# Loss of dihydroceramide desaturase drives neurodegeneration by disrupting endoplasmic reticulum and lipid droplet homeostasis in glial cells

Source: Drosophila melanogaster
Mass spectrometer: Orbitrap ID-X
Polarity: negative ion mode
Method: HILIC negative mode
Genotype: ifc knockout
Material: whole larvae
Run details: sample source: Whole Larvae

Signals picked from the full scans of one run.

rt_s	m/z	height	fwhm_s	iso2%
263	135.945	9.8e4	7	-
263	151.061	8.1e4	6	-
263	99.020	7.1e4	6	-
263	103.004	2.6e4	10	-
263	143.046	1.7e4	7	-
263	91.022	1.2e5	4	-
263	304.034	9.1e4	7	-
263	110.940	3.8e4	17	-
263	233.078	2.0e4	8	-
263	130.041	1.8e4	5	-
263	228.099	1.2e4	8	-
264	97.041	6.4e4	9	-
264	196.055	6.0e4	6	-
264	284.268	2.0e4	39	-
264	154.947	1.3e4	33	-
264	114.056	4.9e4	2	-
264	95.980	4.2e4	20	-
265	172.958	1.3e4	11	-
265	116.051	1.7e5	8	-
265	142.066	5.0e4	8	-
265	225.065	2.8e4	7	-
265	204.080	2.0e4	7	-
265	413.071	1.4e4	6	-
266	91.022	1.3e5	5	-
266	114.936	5.3e4	6	-
266	114.056	4.9e4	5	-
266	90.010	4.4e4	7	-
266	103.040	4.2e4	18	-
266	74.025	3.7e4	16	-
266	196.075	1.7e4	7	-
266	130.051	1.5e4	11	-
266	159.093	1.5e4	10	-
266	209.030	1.2e4	17	-
266	101.024	3.4e4	9	-
266	173.489	1.3e4	8	-
267	116.928	7.2e4	5	-
267	159.066	2.3e4	11	-
267	232.094	1.4e4	8	-
267	99.020	7.0e4	6	-
267	120.057	1.4e4	46	-
267	180.067	1.3e4	10	-
268	166.054	8.3e4	6	-
268	112.052	6.5e4	15	-
268	141.021	5.9e4	17	-
268	342.118	1.5e4	5	-
268	135.945	9.4e4	5	-
268	236.078	4.5e4	7	-
268	230.067	1.7e4	9	-
268	495.183	1.3e4	4	-
269	91.030	8.0e4	6	-
269	83.025	7.8e4	12	-
269	92.025	3.9e4	5	-
269	99.926	1.2e4	12	-
269	182.022	3.7e4	7	-
269	134.895	2.7e4	8	-
270	90.010	4.4e4	4	-
270	115.004	4.3e4	2	-
270	87.009	1.0e5	5	-
270	135.945	9.1e4	2	-
270	146.082	4.5e4	9	-
271	178.051	1.2e5	4	-
271	116.928	9.8e4	9	-
271	243.146	1.9e4	11	-
271	239.077	1.8e4	9	-
271	495.185	1.4e4	3	-
272	114.056	4.8e4	5	-
272	341.072	1.8e4	6	-
273	174.017	6.1e4	12	-
274	87.009	1.4e5	9	-
274	91.022	1.0e5	11	-
274	88.041	7.9e4	3	-
274	114.936	6.4e4	18	-
274	123.902	5.5e4	39	-
274	130.931	5.0e4	20	-
274	90.010	3.3e4	2	-
274	349.058	2.2e4	6	103
274	132.929	2.1e4	45	-
274	173.489	1.5e4	4	-
274	166.054	6.6e4	3	-
274	373.039	2.2e4	7	-
274	197.007	1.6e4	11	-
274	273.121	1.2e4	8	-
275	115.004	1.3e5	10	-
275	91.030	6.7e4	5	-
275	125.900	2.5e4	21	-
275	245.114	1.9e4	15	-
275	132.868	1.9e4	8	-
276	115.059	4.0e4	2	-
276	90.010	3.5e4	3	-
277	166.054	5.7e4	3	-
277	359.042	5.1e4	8	-
277	116.929	5.0e4	5	-
277	120.012	1.5e4	12	-
277	358.046	1.4e4	8	-
277	123.902	6.3e4	9	-
277	95.980	3.8e4	14	-
277	125.899	1.8e4	16	-
277	349.059	1.4e4	2	-
278	173.489	1.5e4	6	-
278	141.021	4.2e4	12	-
278	117.069	1.4e4	9	-
279	167.021	2.6e4	9	-
279	107.025	2.5e4	64	-
279	113.024	6.2e4	2	-
279	83.025	5.8e4	3	-
279	90.010	3.2e4	3	-
280	101.025	5.9e4	4	-
280	87.009	9.5e4	2	-
280	91.030	5.9e4	2	-
280	274.951	1.8e4	15	-
280	116.035	1.6e4	7	-
281	87.009	8.8e4	9	-
281	175.030	1.6e4	3	-
282	113.024	9.7e4	2	-
283	363.074	8.3e4	7	-
283	784.153	5.7e4	9	12
283	116.928	5.0e4	2	-
283	83.025	4.0e4	1	-
283	211.084	2.7e4	8	-
283	391.572	2.6e4	5	-
283	157.052	1.9e4	12	-
283	362.077	1.8e4	7	-
283	142.051	1.7e4	16	-
283	294.029	1.6e4	12	-
284	131.035	3.0e4	14	-
284	101.024	1.2e5	6	-
285	143.035	9.0e4	13	-
285	215.033	8.6e4	7	-
285	217.030	2.4e4	7	-
285	173.488	1.7e4	7	-
285	113.024	1.3e5	4	-
285	391.572	3.2e4	3	-
285	383.100	2.3e4	2	-
285	125.024	1.6e4	15	-
286	71.014	7.1e4	13	-
286	91.030	4.5e4	6	-
287	97.004	2.2e4	5	-
287	112.040	1.3e4	12	-
287	114.936	3.6e4	5	-
287	178.037	3.1e4	9	-
287	176.056	1.7e4	10	-
288	113.025	9.9e4	4	-
288	147.030	7.6e4	65	-
288	129.019	7.2e4	39	-
288	366.109	4.7e4	7	-
288	337.062	1.4e4	7	-
288	112.052	5.9e4	12	-
288	202.083	2.2e4	7	-
288	201.088	1.8e4	7	-
288	146.046	1.3e4	9	-
289	91.030	5.1e4	2	-
289	116.062	2.9e4	10	-
289	90.010	2.9e4	4	-
290	383.100	1.3e5	6	-
290	114.031	4.4e4	7	-
290	197.055	1.2e4	8	-
290	269.030	3.1e4	7	-
290	382.103	2.5e4	6	-
290	291.049	2.1e4	7	-
290	256.060	1.8e4	6	-
291	78.959	1.6e5	2	-
291	102.056	2.3e4	5	-
291	382.104	1.5e4	5	-
291	91.030	5.6e4	3	-
292	91.022	9.2e4	9	-
292	231.099	2.5e4	11	-
292	281.088	5.6e4	7	-
292	141.021	4.8e4	8	-
292	123.902	4.5e4	18	-
292	332.075	1.5e4	9	-
292	222.978	1.4e4	6	-
292	394.076	1.2e4	3	-
293	78.959	2.0e5	8	-
293	114.054	1.8e4	5	-
293	89.024	1.5e5	3	-
293	102.056	3.1e4	5	-
294	92.025	3.4e4	34	-
294	91.022	1.0e5	3	-
294	112.052	6.6e4	10	-
294	119.025	4.3e4	48	-
294	90.010	4.0e4	9	-
294	103.040	3.0e4	18	-
294	359.157	2.5e4	9	-
294	394.077	1.6e4	6	-
295	91.030	5.9e4	3	-
295	97.041	5.6e4	3	-
295	180.067	4.3e4	2	-
296	157.052	1.9e4	7	-
296	114.054	1.3e4	4	-
297	128.035	1.7e5	17	-
297	166.054	6.4e4	6	-
297	168.078	5.9e4	12	-
297	191.020	4.1e4	13	-
297	116.929	3.0e4	13	-
297	91.030	6.0e4	3	-
297	102.056	2.2e4	8	-
298	119.050	3.0e4	2	-
298	91.022	1.0e5	4	-
298	97.041	5.4e4	13	-
298	175.061	1.4e4	10	-
